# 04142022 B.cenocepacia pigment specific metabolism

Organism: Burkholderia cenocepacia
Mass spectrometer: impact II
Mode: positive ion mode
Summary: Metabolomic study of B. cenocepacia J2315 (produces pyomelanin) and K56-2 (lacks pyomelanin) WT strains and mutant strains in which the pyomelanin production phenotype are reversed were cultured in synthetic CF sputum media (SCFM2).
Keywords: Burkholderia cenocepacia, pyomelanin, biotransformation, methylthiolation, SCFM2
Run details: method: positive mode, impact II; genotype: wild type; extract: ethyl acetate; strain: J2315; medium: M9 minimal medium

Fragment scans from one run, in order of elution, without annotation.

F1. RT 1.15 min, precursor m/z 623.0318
# m/z|norm. int.
125.9910|0.13
289.9426|0.20
290.9283|0.10
329.9579|0.08
331.9535|0.22
333.9497|0.11
351.9601|0.15
353.9551|0.10
393.9709|0.35
413.9778|0.30
415.9703|0.22
455.9869|0.28
475.9935|0.34
477.9890|0.44
540.0060|0.70
558.0170|0.27
623.0326|1.00

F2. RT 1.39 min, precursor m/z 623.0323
# m/z|norm. int.
125.9917|0.12
274.9324|0.11
290.9276|0.16
291.9397|0.09
331.9537|0.23
351.9617|0.21
373.9641|0.11
393.9716|0.46
413.9767|0.26
415.9726|0.28
455.9877|0.31
475.9948|0.32
477.9900|0.48
540.0068|0.78
558.0175|0.29
623.0319|1.00

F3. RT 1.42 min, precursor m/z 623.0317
# m/z|norm. int.
125.9917|0.17
269.9363|0.14
289.9431|0.20
290.9278|0.14
291.9403|0.11
331.9526|0.30
351.9611|0.16
373.9627|0.12
393.9697|0.36
413.9772|0.17
415.9718|0.23
455.9872|0.27
475.9952|0.28
477.9897|0.38
540.0067|0.74
541.0091|0.14
558.0163|0.27
623.0320|1.00

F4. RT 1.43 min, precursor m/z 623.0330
# m/z|norm. int.
125.9918|0.10
204.9735|0.10
267.9415|0.09
269.9380|0.12
287.9493|0.14
289.9427|0.17
290.9261|0.10
311.9488|0.11
331.9536|0.29
333.9503|0.10
351.9598|0.16
353.9552|0.13
393.9718|0.35
413.9759|0.21
415.9692|0.18
455.9867|0.27
475.9938|0.31
477.9893|0.40
540.0064|0.75
558.0138|0.27
623.0327|1.00

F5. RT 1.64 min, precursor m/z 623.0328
# m/z|norm. int.
125.9913|0.12
248.9802|0.10
269.9366|0.10
289.9438|0.18
290.9277|0.11
291.9403|0.09
331.9561|0.23
333.9481|0.10
351.9607|0.19
353.9563|0.09
393.9716|0.41
413.9785|0.18
415.9772|0.15
455.9871|0.32
475.9958|0.28
477.9902|0.47
540.0062|0.70
541.0089|0.10
558.0166|0.35
623.0323|1.00

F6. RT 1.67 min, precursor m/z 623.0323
# m/z|norm. int.
269.9382|0.12
287.9463|0.12
289.9434|0.13
291.9417|0.10
331.9533|0.30
351.9596|0.19
393.9711|0.38
413.9771|0.28
415.9736|0.19
455.9884|0.24
475.9944|0.27
477.9887|0.44
540.0052|0.67
541.0081|0.11
558.0182|0.31
623.0319|1.00

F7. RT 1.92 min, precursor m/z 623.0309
# m/z|norm. int.
125.9917|0.08
269.9367|0.13
289.9429|0.12
290.9282|0.10
331.9549|0.22
333.9494|0.08
351.9601|0.17
353.9554|0.10
393.9695|0.34
413.9787|0.21
415.9715|0.21
455.9879|0.29
475.9940|0.27
477.9884|0.40
540.0070|0.75
558.0162|0.24
623.0314|1.00

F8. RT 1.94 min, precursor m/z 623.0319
# m/z|norm. int.
125.9923|0.13
289.9437|0.17
331.9533|0.29
351.9605|0.19
393.9689|0.45
413.9783|0.18
415.9719|0.27
455.9866|0.23
457.9821|0.11
475.9944|0.20
477.9887|0.40
540.0068|0.77
558.0149|0.27
623.0322|1.00

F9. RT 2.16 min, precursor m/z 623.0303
# m/z|norm. int.
125.9904|0.11
269.9366|0.10
289.9426|0.11
290.9293|0.09
291.9394|0.11
331.9532|0.17
333.9492|0.10
351.9612|0.16
391.9745|0.09
393.9700|0.35
413.9761|0.22
415.9742|0.17
455.9864|0.24
475.9944|0.27
477.9888|0.34
540.0062|0.70
558.0176|0.19
623.0327|1.00

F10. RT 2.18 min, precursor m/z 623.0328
# m/z|norm. int.
125.9914|0.14
269.9386|0.12
289.9439|0.19
290.9258|0.13
331.9533|0.22
351.9601|0.17
353.9531|0.10
393.9694|0.42
413.9752|0.21
415.9728|0.21
455.9881|0.28
457.9846|0.10
475.9915|0.31
477.9893|0.32
540.0065|0.77
558.0158|0.31
623.0325|1.00

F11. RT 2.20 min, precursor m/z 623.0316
# m/z|norm. int.
125.9908|0.08
269.9360|0.15
287.9492|0.09
289.9436|0.21
290.9285|0.11
291.9400|0.12
331.9554|0.29
333.9478|0.11
351.9599|0.14
353.9568|0.11
393.9701|0.40
413.9775|0.27
415.9721|0.19
455.9874|0.27
457.9836|0.09
475.9934|0.29
477.9893|0.42
540.0068|0.82
558.0150|0.30
623.0303|1.00

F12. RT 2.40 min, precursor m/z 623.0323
# m/z|norm. int.
125.9913|0.08
269.9387|0.10
289.9424|0.18
290.9270|0.11
291.9383|0.14
311.9492|0.08
329.9586|0.10
331.9548|0.22
333.9498|0.11
351.9603|0.13
353.9543|0.09
393.9698|0.36
413.9784|0.25
415.9724|0.22
455.9863|0.28
457.9833|0.08
475.9944|0.23
477.9923|0.39
540.0051|0.64
541.0095|0.10
558.0194|0.25
623.0301|1.00

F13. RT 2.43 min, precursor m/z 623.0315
# m/z|norm. int.
125.9905|0.09
269.9366|0.13
287.9487|0.09
289.9437|0.12
290.9285|0.12
291.9382|0.11
331.9538|0.26
351.9604|0.25
393.9707|0.37
413.9774|0.23
415.9729|0.17
455.9924|0.32
475.9952|0.31
477.9922|0.46
540.0067|0.72
558.0172|0.29
623.0321|1.00

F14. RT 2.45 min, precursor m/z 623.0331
# m/z|norm. int.
125.9911|0.15
186.9636|0.11
229.9219|0.08
267.9412|0.07
269.9364|0.17
289.9425|0.22
290.9277|0.08
291.9397|0.11
311.9476|0.09
329.9585|0.08
331.9543|0.32
333.9479|0.08
351.9609|0.21
353.9546|0.10
373.9657|0.08
393.9706|0.47
413.9767|0.25
415.9720|0.22
455.9892|0.30
457.9828|0.10
475.9936|0.29
477.9915|0.45
540.0069|0.85
541.0123|0.09
558.0182|0.32
623.0332|1.00

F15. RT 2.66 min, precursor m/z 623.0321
# m/z|norm. int.
125.9917|0.08
245.9370|0.10
269.9389|0.11
289.9444|0.12
331.9552|0.21
351.9601|0.11
353.9550|0.12
393.9697|0.37
413.9775|0.30
415.9715|0.21
455.9866|0.22
457.9839|0.08
475.9923|0.25
477.9901|0.41
540.0059|0.73
541.0101|0.12
558.0180|0.28
623.0319|1.00

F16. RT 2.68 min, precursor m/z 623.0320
# m/z|norm. int.
125.9910|0.13
168.0001|0.07
248.9810|0.09
269.9365|0.12
289.9444|0.12
291.9382|0.10
329.9604|0.12
331.9533|0.22
333.9485|0.08
351.9589|0.14
353.9570|0.10
373.9661|0.09
393.9709|0.37
413.9790|0.23
415.9734|0.22
455.9896|0.28
457.9833|0.11
475.9935|0.31
477.9889|0.39
540.0055|0.78
541.0059|0.12
558.0157|0.25
623.0324|1.00

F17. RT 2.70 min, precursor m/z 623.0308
# m/z|norm. int.
125.9909|0.12
248.9827|0.09
269.9363|0.14
274.9321|0.09
287.9491|0.12
289.9437|0.22
290.9271|0.11
291.9381|0.14
309.9519|0.12
311.9464|0.10
329.9579|0.13
331.9529|0.33
333.9480|0.14
351.9606|0.19
353.9542|0.09
373.9648|0.10
393.9704|0.51
395.9657|0.09
413.9761|0.37
415.9747|0.26
455.9887|0.36
457.9829|0.12
475.9940|0.33
477.9889|0.48
540.0063|0.88
541.0091|0.10
558.0178|0.33
623.0328|1.00

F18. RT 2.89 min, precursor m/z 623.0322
# m/z|norm. int.
125.9914|0.10
269.9351|0.11
289.9434|0.17
311.9457|0.10
331.9529|0.21
351.9602|0.14
353.9532|0.08
393.9708|0.33
413.9770|0.21
415.9739|0.17
455.9871|0.26
475.9936|0.30
477.9890|0.36
540.0057|0.82
558.0167|0.22
623.0323|1.00

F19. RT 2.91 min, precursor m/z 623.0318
# m/z|norm. int.
125.9910|0.13
267.9408|0.10
274.9310|0.11
287.9468|0.11
289.9428|0.15
290.9261|0.12
291.9384|0.10
329.9590|0.11
331.9547|0.30
351.9601|0.21
373.9644|0.10
393.9701|0.37
413.9772|0.27
415.9729|0.16
455.9853|0.35
475.9967|0.21
477.9904|0.41
540.0060|0.96
558.0168|0.35
623.0317|1.00

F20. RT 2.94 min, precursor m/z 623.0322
# m/z|norm. int.
125.9910|0.10
269.9371|0.10
289.9417|0.17
290.9261|0.12
291.9388|0.12
331.9546|0.29
351.9604|0.15
393.9698|0.44
413.9755|0.22
415.9737|0.18
455.9889|0.32
457.9804|0.12
475.9921|0.32
477.9883|0.34
540.0058|0.76
541.0106|0.12
558.0156|0.30
623.0313|1.00

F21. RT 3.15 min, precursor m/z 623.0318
# m/z|norm. int.
125.9904|0.11
289.9437|0.18
291.9366|0.13
331.9528|0.35
349.9623|0.10
351.9604|0.19
353.9558|0.11
373.9635|0.09
393.9706|0.40
413.9755|0.22
415.9706|0.23
455.9871|0.24
475.9926|0.29
477.9894|0.46
540.0070|0.78
541.0020|0.13
558.0183|0.27
623.0320|1.00

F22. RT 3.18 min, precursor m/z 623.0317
# m/z|norm. int.
125.9921|0.10
269.9350|0.11
289.9423|0.14
290.9284|0.11
331.9542|0.23
351.9594|0.16
393.9710|0.36
413.9785|0.25
415.9726|0.20
455.9876|0.23
475.9930|0.24
477.9891|0.37
540.0059|0.67
558.0178|0.21
623.0316|1.00

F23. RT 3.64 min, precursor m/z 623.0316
# m/z|norm. int.
125.9912|0.12
245.9356|0.09
331.9529|0.17
351.9609|0.14
393.9701|0.39
413.9745|0.29
415.9697|0.19
455.9869|0.26
475.9929|0.23
477.9885|0.38
540.0060|0.68
558.0200|0.28
623.0306|1.00

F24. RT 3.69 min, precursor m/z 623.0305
# m/z|norm. int.
125.9920|0.12
269.9382|0.13
287.9486|0.13
289.9427|0.20
331.9532|0.24
333.9503|0.12
351.9609|0.15
393.9703|0.29
413.9759|0.30
415.9732|0.17
455.9886|0.29
475.9928|0.26
477.9900|0.41
540.0060|0.66
558.0176|0.27
623.0310|1.00

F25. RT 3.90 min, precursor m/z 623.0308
# m/z|norm. int.
125.9908|0.12
267.9391|0.11
269.9378|0.11
287.9486|0.13
329.9577|0.16
331.9545|0.34
351.9611|0.17
393.9711|0.33
413.9769|0.22
415.9700|0.22
455.9857|0.27
475.9945|0.34
477.9893|0.46
540.0063|0.80
558.0169|0.30
623.0322|1.00

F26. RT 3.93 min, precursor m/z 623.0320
# m/z|norm. int.
125.9910|0.18
248.9783|0.10
269.9366|0.13
289.9413|0.25
331.9530|0.33
351.9595|0.23
353.9549|0.15
393.9680|0.38
413.9755|0.24
415.9712|0.19
455.9885|0.32
475.9927|0.25
477.9912|0.39
540.0062|0.67
558.0207|0.17
623.0318|1.00

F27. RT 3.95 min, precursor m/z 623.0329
# m/z|norm. int.
289.9432|0.14
291.9395|0.13
331.9532|0.25
351.9590|0.19
393.9707|0.31
413.9785|0.18
415.9702|0.18
455.9858|0.23
475.9932|0.25
477.9902|0.37
540.0060|0.76
558.0147|0.23
623.0319|1.00

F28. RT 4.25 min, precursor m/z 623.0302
# m/z|norm. int.
125.9910|0.16
289.9427|0.12
290.9260|0.12
331.9528|0.22
351.9603|0.20
393.9723|0.51
413.9752|0.25
415.9727|0.17
455.9871|0.30
475.9936|0.28
477.9917|0.41
540.0066|0.75
558.0168|0.23
623.0323|1.00

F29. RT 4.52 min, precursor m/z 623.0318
# m/z|norm. int.
125.9902|0.12
269.9383|0.15
289.9436|0.14
291.9390|0.16
331.9523|0.27
351.9594|0.18
393.9710|0.43
413.9792|0.31
415.9724|0.21
455.9854|0.25
475.9945|0.33
477.9901|0.55
540.0066|0.76
541.0081|0.14
558.0162|0.23
623.0348|1.00

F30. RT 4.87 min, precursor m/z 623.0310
# m/z|norm. int.
269.9365|0.10
289.9431|0.21
331.9523|0.26
351.9586|0.18
393.9703|0.29
413.9789|0.21
415.9746|0.22
455.9875|0.24
475.9927|0.19
477.9887|0.32
540.0067|0.71
541.0067|0.14
558.0166|0.22
623.0314|1.00

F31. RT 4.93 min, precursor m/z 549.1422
# m/z|norm. int.
241.1040|1.00
242.1082|0.13
329.1573|0.04
331.0274|0.12

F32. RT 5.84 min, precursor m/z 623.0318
# m/z|norm. int.
289.9425|0.21
317.0125|0.41
331.9524|0.26
393.9694|0.45
413.9750|0.23
415.9719|0.20
455.9863|0.24
475.9922|0.36
477.9898|0.31
540.0056|0.73
558.0156|0.25
623.0306|1.00

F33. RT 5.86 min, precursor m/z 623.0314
# m/z|norm. int.
125.9902|0.13
289.9427|0.13
290.9268|0.15
317.0120|0.21
331.9547|0.24
351.9603|0.19
393.9697|0.34
413.9767|0.20
415.9747|0.18
455.9861|0.33
475.9963|0.32
477.9911|0.38
540.0059|0.72
558.0159|0.21
623.0309|1.00

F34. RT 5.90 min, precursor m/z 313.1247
# m/z|norm. int.
92.0494|0.12
108.0439|0.19
115.0210|0.05
156.0124|0.11
156.0760|0.26
189.0216|0.09
209.0802|0.07
213.0717|0.05
221.0292|0.05
249.0244|0.06
277.0209|0.14
311.0801|0.33
313.1251|1.00

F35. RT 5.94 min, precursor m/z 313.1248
# m/z|norm. int.
92.0492|0.15
108.0435|0.19
115.0199|0.04
156.0100|0.09
156.0764|0.30
161.0257|0.04
189.0215|0.07
209.0777|0.09
213.0729|0.05
277.0197|0.11
311.0802|0.30
313.1253|1.00

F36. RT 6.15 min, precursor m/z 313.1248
# m/z|norm. int.
92.0491|0.17
108.0435|0.29
115.0217|0.04
154.0620|0.06
156.0106|0.11
156.0761|0.37
157.0780|0.06
183.0795|0.04
189.0215|0.07
209.0771|0.11
211.0749|0.04
213.0724|0.06
267.0648|0.10
277.0190|0.10
311.0806|0.46
313.1251|1.00

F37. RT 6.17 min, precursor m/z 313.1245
# m/z|norm. int.
92.0493|0.10
108.0438|0.14
115.0209|0.03
131.0173|0.02
156.0117|0.06
156.0768|0.17
183.0806|0.04
189.0207|0.06
209.0782|0.11
211.0766|0.04
213.0733|0.03
267.0648|0.12
277.0189|0.10
311.0804|0.16
313.1252|1.00

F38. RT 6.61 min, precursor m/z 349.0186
# m/z|norm. int.
282.9899|0.04
315.9858|0.35
316.9893|0.06
331.0091|1.00
332.0127|0.17
333.0097|0.06
349.0202|0.31

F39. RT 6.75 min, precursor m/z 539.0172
# m/z|norm. int.
199.0237|0.23
211.9957|0.11
213.0024|0.04
227.0186|0.18
245.9819|0.08
261.0071|1.00
262.0099|0.11
263.0022|0.08

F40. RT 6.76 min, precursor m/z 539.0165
# m/z|norm. int.
199.0237|0.29
200.0257|0.03
211.9952|0.12
213.0026|0.03
227.0188|0.23
245.9830|0.08
261.0069|1.00
262.0096|0.12
263.0018|0.10

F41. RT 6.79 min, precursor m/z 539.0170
# m/z|norm. int.
199.0241|0.31
201.0185|0.03
211.9948|0.14
213.0006|0.05
227.0193|0.18
245.9834|0.10
261.0069|1.00
262.0090|0.13
263.0030|0.12

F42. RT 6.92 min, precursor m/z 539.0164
# m/z|norm. int.
199.0239|0.30
200.0270|0.03
211.9955|0.13
213.0023|0.05
214.0102|0.04
227.0192|0.24
245.9838|0.12
261.0069|1.00
262.0102|0.11
263.0035|0.08

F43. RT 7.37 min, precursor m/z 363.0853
# m/z|norm. int.
261.0063|0.05
282.9881|0.08
316.9932|0.10
318.0255|0.06
318.0884|0.19
319.0939|0.05
349.9734|0.07
363.0856|1.00

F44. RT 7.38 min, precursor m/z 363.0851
# m/z|norm. int.
261.0055|0.04
282.9892|0.06
316.9957|0.07
317.0836|0.07
318.0883|0.21
319.0927|0.06
345.0758|0.04
349.9742|0.04
363.0861|1.00

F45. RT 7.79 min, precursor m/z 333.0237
# m/z|norm. int.
252.0060|0.26
253.0082|0.05
285.0213|0.11
286.0291|0.09
316.9923|0.13
318.0010|0.76
319.0035|0.14
331.0273|0.08
333.0250|1.00

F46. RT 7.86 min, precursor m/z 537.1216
# m/z|norm. int.
240.9970|0.07
245.0780|1.00
246.0824|0.11
315.0328|0.46
316.0355|0.05
316.9939|0.09

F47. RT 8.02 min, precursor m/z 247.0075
# m/z|norm. int.
97.0095|0.11
109.0282|0.13
121.0277|0.08
125.0059|0.12
128.9825|0.09
130.0281|0.67
130.9975|0.15
141.0007|0.11
152.9997|0.26
156.9763|0.14
157.9846|0.10
158.9930|0.18
159.0092|0.17
167.0151|0.14
184.9718|0.60
185.9795|0.61
186.9875|0.80
201.0036|1.00
202.0113|0.69
213.0042|0.12
216.9436|0.29
218.9602|0.33
221.0705|0.22
230.9616|0.09
231.9672|0.32
233.9833|0.81

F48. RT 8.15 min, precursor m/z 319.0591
# m/z|norm. int.
77.0380|0.09
105.0331|1.00
106.0367|0.06
171.0444|0.04
195.0105|0.23
197.0596|0.06
225.0542|0.10
226.0600|0.03
240.9980|0.09
257.0272|0.05
271.0415|0.05
272.0494|0.05
273.0576|0.36
274.0625|0.05
286.0114|0.03
288.9978|0.05
301.0531|0.13

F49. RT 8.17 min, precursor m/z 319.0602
# m/z|norm. int.
77.0379|0.06
105.0331|1.00
106.0367|0.08
194.0034|0.03
195.0107|0.24
197.0592|0.04
213.0045|0.03
225.0560|0.07
240.9986|0.13
257.0269|0.04
271.0413|0.07
272.0498|0.06
273.0575|0.35
274.0600|0.05
288.9983|0.05
301.0534|0.12

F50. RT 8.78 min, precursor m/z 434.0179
# m/z|norm. int.
344.9940|0.05
368.0028|0.04
372.9900|0.30
373.9954|0.08
374.9902|0.06
386.0166|0.18
387.0191|0.05
388.0133|0.62
389.0167|0.14
400.9841|0.14
416.0091|0.13
418.9959|0.16
434.0182|1.00

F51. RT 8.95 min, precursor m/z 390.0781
# m/z|norm. int.
197.9806|0.05
198.9881|0.05
216.9446|0.03
225.9741|0.05
226.9822|0.03
231.9667|0.07
244.9396|0.03
258.0902|0.04
259.9622|0.06
272.0703|0.19
273.0728|0.04
274.9865|1.00
275.9885|0.08
290.0810|0.30
291.0839|0.05
310.0872|0.05
326.0641|0.05
345.0997|0.10
357.0984|0.06
372.0694|0.10
373.0746|0.04
390.0791|0.64
